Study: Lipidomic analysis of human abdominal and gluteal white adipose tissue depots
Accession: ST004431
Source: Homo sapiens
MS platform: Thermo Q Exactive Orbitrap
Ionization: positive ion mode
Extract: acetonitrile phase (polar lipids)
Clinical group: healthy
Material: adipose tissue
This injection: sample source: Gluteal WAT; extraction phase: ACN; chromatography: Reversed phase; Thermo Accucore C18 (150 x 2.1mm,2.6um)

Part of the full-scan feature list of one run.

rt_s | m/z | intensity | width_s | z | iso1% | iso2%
1076 | 558.5105 | 6.0e4 | 83 | - | - | -
1076 | 359.2053 | 6.0e4 | 32 | - | - | -
1076 | 267.2323 | 5.6e4 | 48 | - | - | -
1076 | 476.3305 | 5.5e4 | 40 | - | - | -
1076 | 429.8440 | 5.5e4 | 22 | - | - | -
1079 | 371.1634 | 2.6e5 | 968 | - | - | -
1079 | 439.1513 | 1.2e5 | 875 | - | - | -
1079 | 752.6772 | 1.2e5 | 38 | 1 | 51 | -
1079 | 878.7444 | 1.0e5 | 392 | - | - | -
1079 | 411.1198 | 7.8e4 | 681 | - | - | -
1079 | 592.5422 | 7.2e4 | 53 | - | - | -
1079 | 328.2570 | 6.4e4 | 32 | - | - | -
1079 | 642.5329 | 5.9e4 | 56 | - | - | -
1081 | 899.7115 | 1.0e5 | 32 | - | - | -
1081 | 919.8160 | 8.2e4 | 30 | - | - | -
1084 | 557.4460 | 6.6e4 | 21 | - | - | -
1087 | 356.2889 | 6.4e4 | 21 | - | - | -
1087 | 371.1019 | 5.9e4 | 24 | - | - | -
1087 | 372.0664 | 5.6e4 | 43 | - | - | -
1089 | 408.9194 | 7.1e4 | 37 | - | - | -
1092 | 726.6609 | 8.7e4 | 35 | - | - | -
1092 | 296.2307 | 6.3e4 | 88 | - | - | -
1095 | 757.6329 | 1.0e5 | 35 | - | - | -
1095 | 897.7574 | 6.6e4 | 29 | - | - | -
1095 | 623.3050 | 5.1e4 | 13 | - | - | -
1097 | 783.6492 | 1.1e5 | 37 | - | - | -
1097 | 637.4697 | 6.7e4 | 29 | - | - | -
1097 | 281.2117 | 6.2e4 | 32 | - | - | -
1097 | 785.6559 | 5.1e4 | 37 | - | - | -
1100 | 778.6928 | 1.6e5 | 37 | - | - | -
1100 | 372.1670 | 6.3e4 | 19 | - | - | -
1103 | 809.6653 | 7.8e4 | 24 | - | - | -
1103 | 326.2331 | 6.6e4 | 72 | - | - | -
1105 | 804.7097 | 6.6e4 | 21 | - | - | -
1105 | 648.4641 | 5.4e4 | 21 | - | - | -
1108 | 295.2125 | 5.5e4 | 21 | - | - | -
1108 | 356.3893 | 4.8e4 | 21 | - | - | -
1111 | 414.1839 | 5.6e4 | 24 | - | - | -
1111 | 453.1673 | 4.9e4 | 21 | - | - | -
1113 | 797.6647 | 5.8e5 | 35 | 1 | 55 | 19
